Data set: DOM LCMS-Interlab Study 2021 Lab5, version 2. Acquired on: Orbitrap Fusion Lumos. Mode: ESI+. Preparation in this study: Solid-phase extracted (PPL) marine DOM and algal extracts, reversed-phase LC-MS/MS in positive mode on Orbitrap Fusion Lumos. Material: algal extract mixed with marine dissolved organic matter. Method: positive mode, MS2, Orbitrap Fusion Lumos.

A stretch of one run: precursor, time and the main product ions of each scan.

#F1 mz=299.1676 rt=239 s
strong [>33%]:
299.1665
medium [8-33%]:
81.0695, 143.0156, 95.0850, 93.0694, 173.1319, 107.0851, 253.1217, 121.0644, 121.1007, 239.1058, 123.1164, 131.0157, 131.0851, 105.0694, 135.0799, 61.0104, 119.0849, 83.0851, 151.0749, 109.1007
weak [<8%]:
67.0539, 133.1007, 175.0748, 196.0961, 163.0749, 109.0643, 193.0853, 281.1168, 95.0487, 165.0904, 69.0695, 253.1065, 211.1110, 145.1005, 225.0902

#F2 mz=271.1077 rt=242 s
strong [>33%]:
271.1079
weak [<8%]:
197.0961, 225.0907, 225.1272, 210.0787, 169.1011, 211.1117, 225.1023, 243.1016, 183.1167, 211.0753, 197.1324, 193.0860, 211.0966, 183.0803, 155.0854, 109.0646, 119.0853, 243.1383, 81.0695, 253.1226, 197.1074, 99.0914, 229.0858, 107.0853, 93.0696, 173.0958, 95.0488, 253.0853, 207.1014, 199.1118, 129.0695, 137.0595, 253.1069, 151.0752, 69.0332

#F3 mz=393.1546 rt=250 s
strong [>33%]:
375.1466, 329.1388, 361.1395, 375.1082, 357.1341, 347.1126, 241.1222, 255.1015, 311.1278, 269.1170, 283.0966, 273.1121, 347.1496, 329.1025, 243.1016, 315.1231, 227.1064, 287.1276, 301.1069, 213.0910, 199.1118, 201.0909, 283.1330, 333.0974
medium [8-33%]:
229.1224, 376.1396, 259.0965, 287.0909, 211.1114, 173.0960, 301.1436, 271.0966, 239.1064, 185.0961, 241.0856, 147.0803

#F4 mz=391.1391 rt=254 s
strong [>33%]:
391.1420, 345.1336, 373.1298
medium [8-33%]:
327.1227, 373.1687, 299.1275, 281.1170, 331.1177, 313.1071, 239.1063, 285.1121, 271.0962, 345.1695, 243.1011, 267.1014, 271.1326, 215.1064, 257.1171, 327.1591, 241.1218, 213.0908, 257.0804, 345.0960, 173.0957, 201.0906, 355.1551, 211.1115, 255.1012, 283.1327, 241.0852, 203.1064, 331.1545, 309.1121, 229.1224, 109.0646, 199.1116

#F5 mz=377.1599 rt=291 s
strong [>33%]:
377.1612, 359.1495, 313.1432, 331.1538
medium [8-33%]:
271.1327, 299.1278, 331.1176, 285.1483, 341.1387, 271.0965, 359.1131, 257.1172, 317.1390, 211.1116, 239.1065, 303.1227, 285.1118, 227.1065, 253.1222, 243.1377, 313.1068, 317.1024, 295.1333, 243.1012, 229.1222, 225.1272, 267.1377, 135.0802, 215.1064, 245.1170, 281.1170, 109.0646, 241.1222, 185.0959, 197.0959, 267.1013

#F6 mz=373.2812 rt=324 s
strong [>33%]:
373.2804
medium [8-33%]:
327.1584, 355.1538, 313.1426, 327.1223, 309.1479
weak [<8%]:
253.1217, 225.0902, 299.1270, 267.1376, 285.1112, 355.1901, 157.1007, 225.1269, 281.1529, 224.1751, 267.1013, 355.2692, 173.0957, 239.1426, 355.1171, 135.0800, 95.0487, 239.1059, 295.1328, 201.0907, 243.1010, 159.0800, 283.1323, 237.1268, 299.1645, 183.1162, 281.1168, 107.0852, 128.0814, 123.0799

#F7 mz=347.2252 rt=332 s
strong [>33%]:
347.2257, 329.1387, 301.1433
medium [8-33%]:
241.1222, 287.1276, 255.1380, 269.1171, 283.1329, 227.1066, 329.1748, 199.1116, 259.1327, 273.1483, 95.0853, 157.1010, 213.1274, 213.0909, 173.0958, 187.1115, 93.0697, 81.0696, 119.0853, 109.0647, 171.1166, 255.1014, 287.1642, 229.1221, 241.0860, 201.0910, 185.0961, 211.1117, 147.0802, 311.1275, 189.0910, 245.1172, 273.1115

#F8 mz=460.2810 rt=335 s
strong [>33%]:
460.2793
weak [<8%]:
407.1695, 425.1446, 442.1538, 393.1540, 442.1898, 365.1222, 425.1800, 379.1747, 109.0645, 393.1176, 347.1479, 397.1487, 361.1275, 375.1438, 361.1631, 305.1013, 173.0959, 135.0801, 329.1377, 365.1599, 153.0542, 203.1060, 201.0905, 83.0488, 107.0852, 227.0909, 407.1330, 111.0438, 163.0753, 401.1581, 443.1689, 337.1264, 217.0855, 97.0645, 121.0645

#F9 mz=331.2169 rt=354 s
strong [>33%]:
331.2167
medium [8-33%]:
285.1484, 313.1433
weak [<8%]:
271.1326, 225.1272, 253.1221, 243.1379, 211.1115, 257.1171, 225.0906, 157.1010, 316.1928, 285.1117, 257.1534, 271.0965, 267.1379, 183.1167, 213.1273, 197.0959, 211.1479, 301.1699, 199.1116, 243.1012, 239.1426, 229.1223, 239.1064, 159.0802, 145.1010, 173.0959, 119.0852, 169.1011, 185.0962, 107.0853, 171.1165, 185.1325, 313.1796

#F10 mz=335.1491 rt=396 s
strong [>33%]:
335.1462, 317.1362, 289.1416, 229.1209, 275.1260, 317.1728
medium [8-33%]:
257.1156, 215.1055, 187.1106, 243.1366, 271.1312, 201.0899, 243.1000, 173.0951, 159.1159, 159.0796, 257.1519, 145.1003, 289.1781, 189.0897, 211.1104, 107.0849, 247.1312, 123.0797, 299.1260, 161.0952, 261.1106, 201.1262, 173.1315, 217.1212, 299.1626, 191.1055, 135.0797, 271.1676, 215.1417, 171.1158

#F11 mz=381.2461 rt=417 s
strong [>33%]:
381.2458
medium [8-33%]:
303.1588, 81.0696, 93.0696, 363.1803, 95.0853, 109.0645, 107.0853, 133.1008, 121.1009, 161.0958, 119.0852, 109.1009, 105.0697, 177.1272, 135.0801, 147.0801, 159.1166, 123.0801, 121.0645
weak [<8%]:
97.0644, 83.0488, 243.1380, 157.1008, 191.1064, 261.1481, 229.1221, 215.1065, 345.1694, 285.1487, 67.0539, 173.0958, 189.0906, 317.1743, 219.1489, 364.1837

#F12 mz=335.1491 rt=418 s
strong [>33%]:
335.1480, 317.1746, 289.1432, 275.1276, 317.1380, 70.0649
medium [8-33%]:
229.1221, 257.1170, 215.1064, 271.1327, 187.1115, 173.0959, 243.1378, 161.0959, 257.1534, 289.1798, 107.0853, 261.1120, 275.1639, 159.1167, 243.1015, 171.1166, 303.1591, 299.1640, 201.0908, 135.0803, 95.0853, 119.0853, 145.1009, 247.1327, 147.0803, 201.1272, 303.1227, 163.0752, 189.0907, 109.0646

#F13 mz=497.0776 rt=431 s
strong [>33%]:
497.0774
medium [8-33%]:
89.0417, 93.0696, 133.1010, 119.0853, 105.0696, 211.1479, 157.1011, 479.2059, 95.0854, 131.0853, 107.0853, 159.1168, 117.0697, 147.0804, 143.0854, 121.1010, 462.2209, 171.1164, 81.0696, 95.0489, 79.0540, 151.0753, 109.0647, 479.2426, 159.0803, 480.1938, 161.0959, 109.1010, 191.1066, 91.0541, 285.1847, 462.1842, 203.1067, 121.0646, 145.1010

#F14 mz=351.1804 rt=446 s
strong [>33%]:
351.1772, 333.1678, 273.1470
medium [8-33%]:
107.0850, 93.0693, 301.1414, 287.1624, 245.1523, 161.0952, 255.1363, 95.0849, 99.0434, 109.1006, 305.1730, 291.1574, 119.0848, 259.1315, 135.0797, 315.1573, 157.1004, 319.1519, 203.1055, 123.0797, 81.0694, 159.1161, 109.0641, 121.1005, 231.1001, 133.1005, 217.1211, 173.0952, 291.1208, 231.1366, 145.1003, 177.0900, 175.1109

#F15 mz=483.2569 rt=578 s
strong [>33%]:
465.2637, 109.1010, 107.0854, 95.0854, 81.0696, 465.2273, 123.0803, 121.1010, 135.0803, 119.0855, 465.3008, 133.1009, 175.1117, 125.0960, 111.0802, 159.1167, 149.0958, 161.0958, 109.0646, 131.0854, 83.0853, 97.1009, 151.0752, 189.1278, 451.2477, 69.0696, 95.0489, 135.1167, 145.1010, 147.1167, 163.0751, 105.0697, 203.1430
medium [8-33%]:
423.2193, 99.0805, 177.0911

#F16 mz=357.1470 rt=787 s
strong [>33%]:
357.1470
weak [<8%]:
276.9828, 297.1474, 211.2711
